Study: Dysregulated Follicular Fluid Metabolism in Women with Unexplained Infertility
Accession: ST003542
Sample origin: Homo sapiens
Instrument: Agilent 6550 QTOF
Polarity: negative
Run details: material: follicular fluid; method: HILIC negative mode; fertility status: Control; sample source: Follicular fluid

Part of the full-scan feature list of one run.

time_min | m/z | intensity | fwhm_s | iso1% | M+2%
5.01 | 841.0263 | 1.7e3 | 129 | - | -
5.01 | 805.0310 | 1.7e3 | 41 | - | -
5.01 | 875.0285 | 1.6e3 | 68 | - | -
5.01 | 907.0372 | 1.6e3 | 37 | - | -
5.01 | 777.0192 | 1.6e3 | 129 | - | -
5.01 | 649.0065 | 1.3e3 | 112 | - | -
5.01 | 872.0235 | 1.3e3 | 64 | - | -
5.01 | 930.0357 | 1.3e3 | 20 | - | -
5.01 | 792.0273 | 1.3e3 | 39 | - | -
5.01 | 922.0358 | 1.2e3 | 66 | - | -
5.01 | 766.0284 | 1.2e3 | 34 | - | -
5.01 | 970.0359 | 1.2e3 | 95 | - | -
5.01 | 627.0123 | 1.2e3 | 74 | - | -
5.01 | 748.0204 | 1.2e3 | 17 | - | -
5.01 | 593.0071 | 1.1e3 | 48 | - | -
5.01 | 601.0060 | 1.1e3 | 26 | - | -
5.01 | 706.0212 | 1.1e3 | 60 | - | -
5.01 | 736.0263 | 1.1e3 | 22 | - | -
5.01 | 273.0693 | 1.0e3 | 12 | - | -
5.01 | 621.0079 | 1.0e3 | 24 | - | -
5.05 | 899.0296 | 1.8e3 | 167 | 69 | 93
5.05 | 819.0203 | 1.8e3 | 89 | 77 | -
5.05 | 837.0306 | 1.8e3 | 47 | 74 | -
5.05 | 923.0293 | 1.7e3 | 109 | 83 | -
5.05 | 951.0323 | 1.7e3 | 112 | 68 | -
5.05 | 909.0254 | 1.7e3 | 199 | 71 | 99
5.05 | 877.0321 | 1.7e3 | 37 | 75 | -
5.05 | 592.4568 | 1.7e3 | 18 | - | -
5.05 | 811.0238 | 1.7e3 | 154 | - | -
5.05 | 749.0215 | 1.6e3 | 119 | 74 | -
5.05 | 787.0247 | 1.6e3 | 60 | - | -
5.05 | 797.0229 | 1.6e3 | 114 | 80 | 109
5.05 | 729.0201 | 1.6e3 | 134 | - | -
5.05 | 789.0190 | 1.6e3 | 95 | - | -
5.05 | 709.0159 | 1.6e3 | 76 | - | -
5.05 | 761.0202 | 1.6e3 | 114 | 73 | -
5.05 | 807.0167 | 1.6e3 | 94 | 80 | -
5.05 | 655.0119 | 1.5e3 | 100 | - | -
5.05 | 667.0213 | 1.5e3 | 58 | - | -
5.05 | 753.0234 | 1.5e3 | 48 | - | -
5.05 | 681.0167 | 1.4e3 | 41 | - | -
5.05 | 810.0317 | 1.4e3 | 60 | - | -
5.05 | 479.3286 | 1.4e3 | 22 | - | -
5.05 | 848.0331 | 1.4e3 | 50 | - | -
5.05 | 665.0167 | 1.4e3 | 22 | - | -
5.05 | 752.0259 | 1.3e3 | 35 | - | -
5.05 | 756.0275 | 1.3e3 | 44 | - | -
5.05 | 978.0418 | 1.3e3 | 91 | - | -
5.05 | 944.0362 | 1.3e3 | 55 | - | -
5.05 | 954.0358 | 1.3e3 | 39 | - | -
5.05 | 724.0148 | 1.3e3 | 15 | - | -
5.05 | 866.0254 | 1.3e3 | 40 | - | -
5.05 | 814.0321 | 1.2e3 | 65 | - | -
5.05 | 568.4585 | 1.2e3 | 11 | - | -
5.05 | 529.0029 | 9.6e2 | 28 | - | -
5.10 | 939.0270 | 1.8e3 | 116 | 73 | -
5.10 | 829.0310 | 1.8e3 | 39 | 70 | 96
5.10 | 801.0234 | 1.8e3 | 114 | 71 | -
5.10 | 745.0190 | 1.7e3 | 65 | - | -
5.10 | 897.0320 | 1.7e3 | 50 | - | -
5.10 | 731.0226 | 1.7e3 | 41 | - | -
5.10 | 717.0194 | 1.5e3 | 71 | 69 | -
5.10 | 916.0390 | 1.5e3 | 41 | - | -
5.10 | 912.0420 | 1.5e3 | 41 | - | -
5.10 | 685.0156 | 1.5e3 | 38 | - | -
5.10 | 687.0145 | 1.5e3 | 79 | - | -
5.10 | 840.0276 | 1.5e3 | 66 | - | -
5.10 | 755.0193 | 1.4e3 | 109 | - | -
5.10 | 806.0257 | 1.4e3 | 41 | - | -
5.10 | 816.0264 | 1.4e3 | 84 | - | -
5.10 | 778.0286 | 1.4e3 | 48 | - | -
5.10 | 726.0231 | 1.3e3 | 39 | - | -
5.10 | 740.0178 | 1.3e3 | 24 | - | -
5.10 | 790.0280 | 1.3e3 | 52 | - | -
5.10 | 162.0159 | 1.3e3 | 52 | - | -
5.10 | 906.0373 | 1.3e3 | 49 | - | -
5.10 | 948.0445 | 1.3e3 | 16 | - | -
5.10 | 850.0337 | 1.3e3 | 87 | - | -
5.10 | 780.0258 | 1.3e3 | 46 | - | -
5.10 | 776.0252 | 1.3e3 | 35 | - | -
5.10 | 986.0404 | 1.3e3 | 43 | - | -
5.10 | 886.0294 | 1.3e3 | 44 | - | -
5.10 | 942.0419 | 1.2e3 | 41 | - | -
5.10 | 946.0442 | 1.2e3 | 41 | - | -
5.10 | 635.0092 | 1.2e3 | 79 | - | -
5.10 | 589.0145 | 1.2e3 | 46 | - | -
5.10 | 545.0109 | 1.2e3 | 34 | - | -
5.10 | 884.0415 | 1.1e3 | 32 | - | -
5.10 | 674.0201 | 1.0e3 | 36 | - | -
5.10 | 563.0034 | 1.0e3 | 41 | - | -
5.10 | 854.5686 | 9.4e2 | 32 | - | -
5.14 | 881.0302 | 1.9e3 | 100 | 61 | -
5.14 | 833.0322 | 1.8e3 | 36 | - | -
5.14 | 741.0237 | 1.8e3 | 44 | 68 | 88
5.14 | 733.0184 | 1.7e3 | 125 | 71 | 100
5.14 | 957.0320 | 1.7e3 | 162 | 75 | 100
5.14 | 819.0315 | 1.6e3 | 41 | 83 | 104
5.14 | 992.0382 | 1.6e3 | 29 | - | -
5.14 | 707.0204 | 1.6e3 | 41 | - | -
5.14 | 767.0251 | 1.5e3 | 32 | - | -
